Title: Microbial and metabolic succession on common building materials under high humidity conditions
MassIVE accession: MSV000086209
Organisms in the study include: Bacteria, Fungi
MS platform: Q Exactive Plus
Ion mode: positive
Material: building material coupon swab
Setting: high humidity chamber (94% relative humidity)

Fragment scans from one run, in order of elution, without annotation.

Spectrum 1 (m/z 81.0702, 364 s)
52.9698 5
79.0547 92
81.0703 100

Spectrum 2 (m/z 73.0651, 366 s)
55.0549 38
56.0500 10
58.5700 7
73.0654 100

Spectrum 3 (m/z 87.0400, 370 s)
59.0498 25
70.0655 100
72.9161 15
76.0978 14

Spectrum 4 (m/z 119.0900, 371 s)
56.9428 3
57.0705 3
72.9378 15
78.9975 7
90.9480 12
91.0546 100
92.0581 4
97.0078 2
102.0133 7

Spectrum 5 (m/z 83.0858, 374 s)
52.0211 9
55.0549 100
70.9348 11
71.0290 11

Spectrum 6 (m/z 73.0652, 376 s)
50.3380 12
55.0548 17
60.6498 14
73.0653 100

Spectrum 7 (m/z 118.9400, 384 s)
56.9429 2
72.0811 3
72.9377 13
78.9975 3
90.9479 12
91.0545 100
118.9425 2

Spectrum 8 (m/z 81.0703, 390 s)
53.0392 6
75.8894 5
79.0546 82
81.0703 100

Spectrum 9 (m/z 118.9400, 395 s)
72.0814 2
72.9376 8
77.0233 2
78.9976 2
90.9481 4
91.0545 100
92.0577 3
100.1121 3
101.0600 2
102.0133 3

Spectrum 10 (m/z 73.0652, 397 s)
50.6382 14
55.0548 20
73.0653 100

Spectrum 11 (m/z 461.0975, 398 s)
72.9153 2
79.9902 2
80.0485 3
81.9265 2
121.0580 3
212.0372 5
254.8781 3
281.1068 100
282.1098 12
308.3298 3
309.1025 17
353.0900 28
359.0278 5
371.1036 4

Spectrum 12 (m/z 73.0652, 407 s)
55.0548 33
55.9105 14
62.5527 14
68.9150 11
73.0654 100

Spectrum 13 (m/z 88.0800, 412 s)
56.9655 15
70.0656 100
72.0448 37

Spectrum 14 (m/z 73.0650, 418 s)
50.3262 5
50.4261 6
50.6384 6
53.3190 6
53.3615 6
53.4189 8
55.0549 14
55.8482 8
56.0502 9
57.3344 7
59.5584 6
73.0653 100

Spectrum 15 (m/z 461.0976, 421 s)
84.0449 4
86.0966 5
149.0444 4
212.0368 6
281.1068 100
282.1103 5
309.1027 16
353.0923 22
359.0269 13
361.8461 4
410.7679 4
451.0134 4
455.7517 4

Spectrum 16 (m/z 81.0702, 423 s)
62.0262 3
79.0547 66
81.0702 100

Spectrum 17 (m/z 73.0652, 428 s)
50.6380 11
51.4942 12
52.5085 10
61.4288 10
63.3113 11
73.0654 100

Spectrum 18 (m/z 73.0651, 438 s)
55.0549 16
65.2548 9
67.5368 10
71.1252 9
73.0654 100

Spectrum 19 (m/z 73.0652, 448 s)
55.0550 19
56.0501 10
64.4245 9
73.0655 100

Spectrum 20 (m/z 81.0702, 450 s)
53.0392 3
79.0546 70
81.0702 100

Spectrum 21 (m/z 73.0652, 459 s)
64.1209 11
68.3386 11
71.1733 12
73.0653 100

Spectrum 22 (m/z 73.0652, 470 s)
52.0336 12
55.0549 15
61.0545 13
73.0652 100

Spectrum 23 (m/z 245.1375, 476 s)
81.0703 29
95.0859 28
97.1014 68
107.0856 55
121.1014 30
125.0960 100
141.0911 29
149.0231 28
163.1116 27
171.1017 48
181.1219 46
189.1125 28
227.1285 35
245.1361 55

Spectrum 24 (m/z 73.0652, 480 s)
55.0549 14
55.1369 7
56.0500 8
60.2633 7
61.7929 6
73.0653 100

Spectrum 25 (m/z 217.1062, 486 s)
69.0704 82
83.0495 27
89.0600 16
95.0858 16
101.0599 15
105.0701 11
111.0440 56
111.1169 53
155.0699 96
157.1009 12
159.1168 12
173.0804 100
199.1485 12
217.1052 75

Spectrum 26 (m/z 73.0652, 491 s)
52.8592 7
55.0549 19
60.2602 7
66.6067 7
73.0653 100

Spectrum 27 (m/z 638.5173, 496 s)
148.8083 4
268.2991 5
312.3244 68
313.3271 6
356.3503 58
357.3528 4
400.3779 100
401.3812 15
444.4036 87
445.4095 14
488.4285 55
489.4306 6
532.4589 21
638.5179 39

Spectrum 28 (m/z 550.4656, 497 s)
208.7870 4
268.3010 6
291.6836 4
312.3250 100
313.3300 12
356.3503 82
380.1670 4
400.3774 94
401.3826 15
444.4034 43
445.4059 4
488.4303 14
532.4562 7
550.4661 85

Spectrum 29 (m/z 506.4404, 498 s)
137.0594 3
268.2991 27
312.3246 100
313.3283 12
356.3500 48
357.3543 8
400.3771 31
444.4048 18
463.4777 2
488.4322 17
506.4399 100

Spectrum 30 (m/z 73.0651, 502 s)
53.5133 17
60.2630 22
73.0653 100
